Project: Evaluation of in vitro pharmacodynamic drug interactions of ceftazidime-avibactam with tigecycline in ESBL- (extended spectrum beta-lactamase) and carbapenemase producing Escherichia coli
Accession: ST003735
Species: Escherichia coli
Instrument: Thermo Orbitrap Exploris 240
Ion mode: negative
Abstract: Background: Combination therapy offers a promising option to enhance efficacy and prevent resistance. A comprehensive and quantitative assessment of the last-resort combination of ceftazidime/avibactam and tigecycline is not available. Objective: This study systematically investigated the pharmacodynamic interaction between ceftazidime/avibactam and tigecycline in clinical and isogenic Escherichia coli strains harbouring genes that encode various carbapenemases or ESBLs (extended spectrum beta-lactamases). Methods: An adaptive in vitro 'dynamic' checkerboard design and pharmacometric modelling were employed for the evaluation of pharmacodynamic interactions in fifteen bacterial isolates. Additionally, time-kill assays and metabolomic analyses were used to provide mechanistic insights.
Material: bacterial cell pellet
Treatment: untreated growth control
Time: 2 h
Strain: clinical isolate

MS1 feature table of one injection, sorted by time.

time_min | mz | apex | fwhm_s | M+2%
3.56 | 61.9878 | 1.1e5 | 4 | -
3.57 | 179.0384 | 1.3e5 | 79 | -
3.58 | 61.0182 | 2.1e6 | 2 | -
3.58 | 73.0296 | 1.1e6 | 8 | -
3.60 | 61.0182 | 2.1e6 | 4 | -
3.60 | 65.0146 | 7.7e5 | 7 | -
3.62 | 171.0679 | 1.2e5 | 4 | -
3.62 | 186.0788 | 8.0e4 | 4 | -
3.62 | 159.0680 | 7.5e4 | 4 | -
3.64 | 132.0569 | 1.5e5 | 2 | -
3.65 | 132.8680 | 6.2e5 | 32 | -
3.65 | 136.8634 | 1.5e5 | 15 | -
3.66 | 61.0182 | 2.1e6 | 6 | -
3.66 | 121.0297 | 9.8e4 | 14 | -
3.70 | 236.0040 | 2.5e5 | 21 | -
3.70 | 145.0522 | 2.0e5 | 3 | -
3.70 | 132.0569 | 1.7e5 | 3 | -
3.70 | 82.0299 | 7.9e4 | 6 | -
3.73 | 61.0182 | 2.2e6 | 2 | -
3.73 | 214.0220 | 4.7e5 | 22 | -
3.73 | 179.0352 | 2.1e5 | 11 | -
3.73 | 151.0225 | 9.7e4 | 8 | -
3.74 | 133.9919 | 9.6e4 | 84 | -
3.75 | 83.0252 | 1.0e6 | 7 | -
3.75 | 65.0146 | 8.8e5 | 6 | -
3.75 | 109.0409 | 4.4e5 | 3 | -
3.75 | 91.0303 | 3.2e5 | 3 | -
3.75 | 107.0365 | 2.9e5 | 3 | -
3.75 | 145.0522 | 2.7e5 | 2 | -
3.75 | 107.0446 | 2.0e5 | 4 | -
3.75 | 132.0569 | 1.9e5 | 3 | -
3.75 | 124.0518 | 1.9e5 | 3 | -
3.75 | 92.0255 | 1.7e5 | 3 | -
3.75 | 130.0413 | 1.6e5 | 3 | -
3.75 | 131.0365 | 1.5e5 | 4 | -
3.75 | 157.0522 | 1.4e5 | 3 | -
3.75 | 120.0569 | 1.3e5 | 3 | -
3.75 | 133.0522 | 1.2e5 | 3 | -
3.75 | 66.0098 | 1.2e5 | 3 | -
3.75 | 65.9986 | 1.2e5 | 4 | -
3.75 | 123.0566 | 1.0e5 | 3 | -
3.75 | 147.0680 | 1.0e5 | 7 | -
3.75 | 90.0099 | 9.7e4 | 4 | -
3.75 | 148.0519 | 9.1e4 | 6 | -
3.75 | 105.0460 | 9.0e4 | 3 | -
3.75 | 110.0361 | 8.8e4 | 4 | -
3.75 | 134.0362 | 8.7e4 | 3 | -
3.75 | 186.0788 | 8.3e4 | 3 | -
3.75 | 122.0362 | 8.1e4 | 4 | -
3.75 | 136.0518 | 7.6e4 | 5 | -
3.75 | 150.0675 | 7.3e4 | 3 | -
3.75 | 116.0256 | 7.1e4 | 3 | -
3.75 | 97.0409 | 7.0e4 | 4 | -
3.76 | 241.1196 | 6.5e5 | 13 | -
3.77 | 61.0182 | 2.2e6 | 4 | -
3.77 | 73.0296 | 1.2e6 | 4 | -
3.77 | 152.0297 | 7.6e5 | 10 | -
3.77 | 250.9516 | 2.5e5 | 20 | -
3.77 | 248.9248 | 1.3e5 | 15 | -
3.77 | 151.0231 | 9.0e4 | 7 | -
3.77 | 250.9226 | 8.8e4 | 14 | -
3.78 | 304.1153 | 9.6e4 | 13 | -
3.79 | 170.0921 | 7.4e5 | 10 | -
3.79 | 152.0234 | 1.9e5 | 16 | -
3.80 | 73.0296 | 1.2e6 | 9 | -
3.80 | 325.0419 | 5.9e5 | 14 | -
3.81 | 108.0205 | 2.4e5 | 16 | -
3.81 | 341.0160 | 2.3e5 | 14 | -
3.81 | 107.0446 | 1.7e5 | 3 | -
3.81 | 132.0569 | 1.6e5 | 3 | -
3.81 | 118.0413 | 1.1e5 | 3 | -
3.81 | 159.0678 | 9.2e4 | 4 | -
3.81 | 121.0521 | 8.0e4 | 2 | -
3.82 | 107.0364 | 1.8e5 | 4 | -
3.82 | 124.0518 | 1.5e5 | 3 | -
3.82 | 157.0522 | 1.0e5 | 4 | -
3.82 | 133.0522 | 9.5e4 | 3 | -
3.82 | 186.0787 | 8.8e4 | 4 | -
3.82 | 130.0412 | 8.7e4 | 3 | -
3.82 | 163.0628 | 8.2e4 | 8 | -
3.82 | 131.0365 | 8.1e4 | 3 | -
3.82 | 65.9986 | 7.8e4 | 3 | -
3.82 | 136.0518 | 7.7e4 | 3 | -
3.82 | 364.9820 | 7.1e4 | 13 | -
3.83 | 151.0304 | 1.1e5 | 16 | -
3.83 | 151.0295 | 7.9e4 | 14 | -
3.83 | 61.0205 | 7.2e4 | 6 | -
3.85 | 196.0114 | 7.1e4 | 19 | -
3.87 | 61.0182 | 2.1e6 | 3 | -
3.88 | 151.0232 | 7.7e4 | 4 | -
3.89 | 170.0921 | 1.1e6 | 3 | -
3.89 | 136.8634 | 1.5e5 | 3 | -
3.90 | 61.0182 | 2.1e6 | 2 | -
3.90 | 186.1138 | 6.8e4 | 66 | -
3.92 | 61.0182 | 2.1e6 | 3 | -
3.92 | 60.0176 | 8.0e4 | 4 | -
3.95 | 61.0182 | 2.1e6 | 3 | -
3.98 | 61.0182 | 2.1e6 | 5 | -
3.98 | 171.0679 | 1.1e5 | 4 | -
3.98 | 194.9740 | 7.4e4 | 3 | -
3.98 | 203.9397 | 7.3e4 | 5 | -
3.99 | 155.0020 | 5.2e5 | 30 | -
4.00 | 106.0412 | 2.1e6 | 2 | -
4.00 | 73.0296 | 1.1e6 | 16 | -
4.00 | 107.0365 | 1.6e5 | 3 | -
4.00 | 145.0522 | 1.4e5 | 3 | -
4.00 | 132.0569 | 1.2e5 | 3 | -
4.00 | 130.0413 | 8.3e4 | 3 | -
4.00 | 163.0628 | 8.1e4 | 4 | -
4.00 | 131.0365 | 7.5e4 | 4 | -
4.00 | 159.0680 | 7.3e4 | 4 | -
4.01 | 170.0921 | 1.6e6 | 7 | -
4.01 | 117.0559 | 8.1e4 | 19 | -
4.03 | 61.9878 | 8.1e4 | 4 | -
4.04 | 194.9061 | 2.8e5 | 41 | -
4.04 | 304.9793 | 8.9e4 | 40 | -
4.05 | 109.0409 | 2.8e5 | 2 | -
4.05 | 116.9287 | 2.6e5 | 54 | -
4.05 | 107.0365 | 1.9e5 | 2 | -
4.05 | 145.0523 | 1.6e5 | 2 | -
4.05 | 124.0519 | 1.5e5 | 2 | -
4.05 | 132.0570 | 1.4e5 | 2 | -
4.05 | 107.0446 | 1.4e5 | 2 | -
4.05 | 92.0256 | 1.1e5 | 2 | -
4.05 | 130.0413 | 1.0e5 | 2 | -
4.05 | 157.0523 | 9.7e4 | 2 | -
4.05 | 120.0570 | 9.4e4 | 2 | -
4.05 | 133.0522 | 9.3e4 | 2 | -
4.05 | 118.0413 | 8.9e4 | 2 | -
4.05 | 159.0681 | 8.8e4 | 2 | -
4.05 | 65.9986 | 7.9e4 | 2 | -
4.05 | 163.0629 | 7.7e4 | 2 | -
4.05 | 186.0789 | 7.6e4 | 3 | -
4.05 | 131.0366 | 7.3e4 | 3 | -
4.05 | 123.0566 | 7.1e4 | 3 | -
4.05 | 110.0362 | 6.9e4 | 2 | -
4.05 | 226.0837 | 6.8e4 | 12 | -
4.06 | 170.0921 | 2.0e6 | 3 | -
4.07 | 87.0089 | 8.2e5 | 6 | -
4.07 | 329.1529 | 8.1e4 | 80 | -
4.08 | 137.1047 | 5.1e5 | 13 | -
4.09 | 164.0720 | 1.5e5 | 13 | -
4.12 | 61.0182 | 2.0e6 | 2 | -
4.12 | 137.1047 | 5.5e5 | 2 | -
4.14 | 87.0088 | 9.2e5 | 5 | -
4.18 | 132.8680 | 5.2e5 | 4 | -
4.19 | 61.0182 | 2.1e6 | 11 | -
4.19 | 283.0686 | 2.3e5 | 12 | -
4.20 | 141.0171 | 1.2e6 | 13 | -
4.21 | 73.0296 | 9.3e5 | 4 | -
4.24 | 208.9348 | 1.1e5 | 48 | -
4.27 | 73.0295 | 8.7e5 | 5 | -
4.27 | 177.0785 | 7.7e4 | 14 | -
4.29 | 137.1047 | 9.4e5 | 10 | -
4.29 | 132.8680 | 4.9e5 | 6 | -
4.30 | 61.0182 | 2.0e6 | 4 | -
4.31 | 73.0296 | 7.6e5 | 9 | -
4.31 | 83.0252 | 5.9e5 | 26 | -
4.31 | 107.0364 | 1.4e5 | 3 | -
4.31 | 145.0522 | 1.3e5 | 2 | -
4.31 | 107.0446 | 1.1e5 | 3 | -
4.31 | 132.0569 | 1.1e5 | 3 | -
4.31 | 130.0412 | 8.5e4 | 3 | -
4.31 | 171.0679 | 8.2e4 | 3 | -
4.31 | 133.0521 | 7.5e4 | 3 | -
4.31 | 118.0412 | 6.9e4 | 3 | -
4.32 | 61.0181 | 2.1e6 | 3 | -
4.33 | 130.0875 | 2.3e5 | 17 | -
4.35 | 61.0182 | 2.1e6 | 4 | -
4.37 | 267.0736 | 1.9e6 | 12 | -
4.38 | 164.0719 | 2.4e5 | 16 | -
4.40 | 330.0695 | 8.6e4 | 11 | -
4.42 | 137.1047 | 1.3e6 | 8 | -
4.43 | 106.0412 | 7.6e5 | 4 | -
4.43 | 65.0146 | 3.1e5 | 5 | -
4.43 | 130.0875 | 3.0e5 | 7 | -
4.44 | 61.0182 | 2.1e6 | 4 | -
4.46 | 136.8634 | 1.4e5 | 24 | -
4.48 | 61.0182 | 2.1e6 | 8 | -
4.52 | 261.1247 | 1.2e5 | 13 | -
4.53 | 155.0020 | 4.1e5 | 4 | -
4.54 | 136.8634 | 1.5e5 | 5 | -
4.55 | 137.1047 | 1.6e6 | 8 | -
4.55 | 85.0296 | 1.3e5 | 52 | -
4.55 | 241.1196 | 6.8e4 | 10 | -
4.58 | 61.0182 | 2.0e6 | 4 | -
4.59 | 137.1047 | 1.6e6 | 2 | -
4.64 | 73.0296 | 5.5e5 | 7 | -
4.64 | 168.8365 | 2.7e5 | 3 | -
4.64 | 182.9217 | 8.1e4 | 44 | -
4.65 | 137.1047 | 1.8e6 | 4 | -
4.66 | 132.8680 | 6.7e5 | 23 | -
4.66 | 130.0876 | 3.8e5 | 6 | -
4.67 | 180.9238 | 2.0e5 | 55 | -
4.71 | 73.0296 | 8.0e5 | 4 | -
4.72 | 168.8365 | 3.3e5 | 11 | -
4.73 | 61.0181 | 2.2e6 | 4 | -
4.74 | 137.1047 | 2.1e6 | 6 | -
4.74 | 130.0875 | 4.8e5 | 8 | -
4.75 | 141.0172 | 1.4e6 | 4 | -
